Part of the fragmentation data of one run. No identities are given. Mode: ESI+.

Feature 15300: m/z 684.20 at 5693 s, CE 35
220.96 44
250.96 34
267.03 62
282.17 71
325.08 46
326.11 72
341.01 577
342.00 402
355.09 213
356.08 158
358.57 90
359.70 36
375.13 31
428.99 999
430.07 979
445.63 52
625.56 67
639.12 35
649.31 34

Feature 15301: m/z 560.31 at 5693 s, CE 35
501.19 999
502.33 364

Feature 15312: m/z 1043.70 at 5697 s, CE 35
504.46 394
522.38 999
536.42 68
625.33 94

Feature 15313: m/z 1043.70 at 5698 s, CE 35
504.35 359
505.39 79
522.35 999
523.34 206
536.35 76
625.19 100

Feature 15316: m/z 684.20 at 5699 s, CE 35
221.04 38
267.05 44
325.04 81
341.02 545
355.10 152
358.60 52
428.98 999

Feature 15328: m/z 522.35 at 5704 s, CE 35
183.97 318
185.08 74
504.56 161
505.39 999

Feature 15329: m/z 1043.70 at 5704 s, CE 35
504.38 365
522.39 999
536.38 56
625.24 92

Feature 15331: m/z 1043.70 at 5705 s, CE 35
504.39 369
505.47 85
522.36 999
523.49 160
536.36 74
625.28 100

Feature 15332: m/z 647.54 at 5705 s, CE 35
240.97 62
243.25 117
261.21 226
295.02 30
311.20 87
317.34 230
321.25 110
339.50 30
351.13 146
359.31 59
367.33 79
369.23 409
395.13 69
571.45 41
573.48 999
591.27 256
629.51 232

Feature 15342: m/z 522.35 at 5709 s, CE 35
183.96 330
185.00 70
504.55 126
505.41 999

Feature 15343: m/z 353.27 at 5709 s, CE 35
149.08 30
159.07 39
163.07 57
173.10 42
177.12 37
187.07 35
243.15 360
261.15 999
263.34 34
279.16 79
317.23 48
335.22 481

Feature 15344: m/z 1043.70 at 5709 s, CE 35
504.37 400
522.33 999
536.36 77
625.21 105

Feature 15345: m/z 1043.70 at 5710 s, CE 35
504.37 350
505.47 104
522.32 999
523.35 303
536.36 69
625.29 95
626.28 34

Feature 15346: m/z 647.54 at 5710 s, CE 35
243.25 153
261.21 232
291.36 45
309.35 38
311.05 62
317.29 174
321.22 244
351.32 171
367.22 59
369.23 457
395.21 48
571.47 38
573.58 999
591.22 256
611.55 88
629.47 248

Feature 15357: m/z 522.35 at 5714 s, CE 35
184.03 348
504.46 999

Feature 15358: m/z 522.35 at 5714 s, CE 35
184.00 517
185.00 75
504.38 736
505.46 999

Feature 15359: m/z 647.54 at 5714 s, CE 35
243.21 92
261.17 242
291.13 46
293.23 39
299.24 37
311.24 120
317.35 186
321.26 280
351.30 191
367.26 82
369.31 484
395.06 69
571.48 51
573.60 999
591.21 263
611.62 40
629.60 230

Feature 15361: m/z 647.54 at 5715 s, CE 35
243.09 110
244.33 100
261.03 246
262.32 138
311.16 73
317.24 303
318.25 87
321.27 166
322.25 156
351.22 153
352.30 199
367.31 103
369.23 322
370.30 333
573.43 540
574.60 999
590.36 70
591.32 101
592.37 223
612.59 151
629.82 184
630.62 286

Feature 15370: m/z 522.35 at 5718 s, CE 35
184.07 337
504.47 999

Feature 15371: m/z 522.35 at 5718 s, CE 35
183.96 290
185.01 112
186.05 54
504.47 58
505.62 486
506.39 999

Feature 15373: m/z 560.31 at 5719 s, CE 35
467.99 52
501.16 999

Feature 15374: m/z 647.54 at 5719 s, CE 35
243.17 77
261.20 139
262.15 108
312.16 80
317.38 72
318.48 73
321.27 79
322.29 137
351.13 63
352.25 60
367.24 59
368.56 77
369.26 253
370.36 222
396.21 63
572.71 72
573.69 344
574.51 999
591.30 117
592.37 161
612.79 92
630.51 219

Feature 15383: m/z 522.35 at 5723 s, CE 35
183.98 317
504.45 999

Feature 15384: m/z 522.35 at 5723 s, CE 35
183.95 283
184.99 86
186.03 42
504.52 48
505.55 274
506.37 999

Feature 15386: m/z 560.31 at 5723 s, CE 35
501.22 999
513.96 32

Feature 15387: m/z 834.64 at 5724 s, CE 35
339.46 60
419.36 180
496.35 999

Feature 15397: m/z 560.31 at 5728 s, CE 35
501.22 999

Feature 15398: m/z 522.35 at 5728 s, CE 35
183.98 330
185.00 131
186.05 59
504.37 57
505.40 464
506.37 999

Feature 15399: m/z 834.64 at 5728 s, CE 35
339.36 63
419.38 154
496.39 999

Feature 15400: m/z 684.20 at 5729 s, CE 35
266.92 37
280.94 30
325.08 73
341.09 484
354.97 195
358.59 45
428.96 999
445.08 30

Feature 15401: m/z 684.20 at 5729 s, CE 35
267.06 58
295.05 36
325.06 96
325.99 48
340.98 634
342.06 390
355.04 191
356.10 141
358.61 42
375.14 39
428.95 999
430.08 758
625.24 74

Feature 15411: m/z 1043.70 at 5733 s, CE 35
504.42 401
522.35 999
536.41 100
625.37 93
984.54 30

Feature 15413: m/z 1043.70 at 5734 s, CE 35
504.32 376
505.42 125
522.30 999
523.40 444
536.45 77
625.21 80
626.37 70

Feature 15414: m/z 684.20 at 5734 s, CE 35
267.03 39
325.06 68
341.05 536
355.09 206
358.68 48
428.93 999
625.45 33

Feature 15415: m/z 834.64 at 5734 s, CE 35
339.38 48
419.31 177
478.22 35
496.36 999
816.48 37

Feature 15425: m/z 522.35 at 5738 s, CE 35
184.02 408
185.00 69
504.37 395
505.38 999

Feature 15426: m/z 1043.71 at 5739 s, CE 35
504.42 412
522.41 999
536.45 78
625.31 95

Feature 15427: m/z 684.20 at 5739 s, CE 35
267.04 59
281.04 35
325.10 76
341.07 523
355.02 196
358.63 69
428.96 999

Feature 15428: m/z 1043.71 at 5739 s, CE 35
504.37 280
505.52 216
522.37 999
523.41 581
536.41 92
625.53 110
626.57 36

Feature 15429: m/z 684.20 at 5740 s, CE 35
221.05 43
250.88 60
266.87 32
268.03 47
281.01 39
325.01 68
325.99 53
341.01 621
342.08 376
355.05 235
355.98 108
358.51 73
359.58 48
428.99 946
429.94 999
625.46 54
666.37 38
667.40 42

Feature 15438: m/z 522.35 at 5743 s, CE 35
183.92 311
504.35 999

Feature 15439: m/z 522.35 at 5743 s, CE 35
183.96 363
185.01 68
504.40 361
505.35 999

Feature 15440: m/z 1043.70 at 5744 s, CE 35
504.48 445
522.30 999
536.44 77
625.31 63

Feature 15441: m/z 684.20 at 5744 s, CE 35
221.17 34
267.04 32
280.97 49
325.12 49
341.03 470
342.00 271
355.03 159
356.09 72
358.67 51
429.05 999
430.10 632
625.55 41
667.39 31

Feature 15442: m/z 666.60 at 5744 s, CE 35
196.94 225
211.06 148
239.09 146
250.14 150
311.35 240
395.28 200
396.30 126
407.25 170
422.45 170
471.32 135
525.38 999
550.43 136
554.96 142
562.31 190
581.68 380
603.00 182
606.81 160
610.45 414
631.21 579
648.31 999
649.00 155
658.37 199

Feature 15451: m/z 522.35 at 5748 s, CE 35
184.06 333
504.37 999

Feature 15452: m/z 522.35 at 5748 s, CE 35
183.97 354
185.02 71
504.41 190
505.40 999

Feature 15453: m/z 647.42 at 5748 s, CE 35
207.26 109
275.08 101
281.21 133
293.28 188
308.75 147
311.32 126
329.16 99
360.90 103
369.27 269
387.26 131
438.24 116
459.21 122
467.25 104
531.35 139
535.32 104
561.31 150
573.49 500
590.14 115
591.24 554
601.56 125
629.21 999
629.96 146

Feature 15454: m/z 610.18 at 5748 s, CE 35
221.11 41
267.05 226
281.05 101
354.99 999
370.92 43
591.33 31

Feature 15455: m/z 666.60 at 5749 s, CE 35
281.17 153
311.09 178
313.14 100
338.37 118
374.14 104
399.29 143
419.92 103
477.59 104
501.31 160
524.89 458
525.52 618
531.36 135
535.39 180
544.22 114
563.38 143
603.38 100
609.30 214
622.63 121
630.21 297
635.33 107
648.31 999
649.10 417

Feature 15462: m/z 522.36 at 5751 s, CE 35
183.96 318
504.38 999

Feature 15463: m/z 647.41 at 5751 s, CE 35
198.97 320
225.07 226
285.09 146
317.02 143
351.13 188
367.21 169
369.30 339
383.08 416
387.19 304
402.38 197
405.10 425
457.18 170
501.46 180
572.44 145
573.61 265
584.63 360
589.48 276
591.42 427
598.57 258
611.45 501
628.27 457
629.37 999

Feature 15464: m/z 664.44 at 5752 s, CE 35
345.38 42
353.10 33
383.90 42
405.17 43
460.00 36
551.25 213
552.25 556
578.82 35
604.65 48
607.29 512
608.38 999
611.42 33
615.43 61
629.03 100
632.28 43
646.44 219
647.10 119

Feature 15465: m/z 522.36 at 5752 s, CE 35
183.94 183
185.03 80
186.07 50
504.43 40
506.31 999

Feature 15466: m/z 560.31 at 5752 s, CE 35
501.14 999
541.58 69
542.50 33

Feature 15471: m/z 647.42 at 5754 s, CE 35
207.11 284
226.33 199
241.47 209
258.75 175
271.31 168
334.99 229
340.87 231
369.33 713
385.40 165
387.36 460
405.50 590
423.29 999
457.33 223
466.35 185
489.19 175
568.82 172
573.42 424
575.41 208
591.57 508
611.61 252
628.77 741
629.45 981

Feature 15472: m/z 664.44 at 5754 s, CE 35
423.22 34
495.20 33
496.23 67
551.36 278
552.38 546
566.71 32
590.71 33
607.27 613
608.33 999
629.40 60
640.63 53
646.10 208
646.89 279

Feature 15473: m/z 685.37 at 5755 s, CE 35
251.00 39
267.01 44
268.03 35
281.04 31
282.12 30
325.15 34
326.05 61
340.97 374
342.06 434
355.08 123
356.01 94
358.50 39
428.97 594
430.01 999
445.22 32
625.42 63

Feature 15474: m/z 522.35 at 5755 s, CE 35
183.99 236
185.00 123
186.01 67
504.43 55
505.67 177
506.36 999

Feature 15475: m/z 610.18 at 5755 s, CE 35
220.99 42
266.94 228
280.99 116
355.05 999
370.91 64
576.83 41
592.46 31

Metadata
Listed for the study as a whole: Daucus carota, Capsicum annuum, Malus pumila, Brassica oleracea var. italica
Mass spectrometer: LTQ-FT (Thermo Fisher Scientific)
This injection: organism: Brassica rapa var. pekinensis; isolate: KDRI2022_SE62_KP005; tissue: shoot
Project: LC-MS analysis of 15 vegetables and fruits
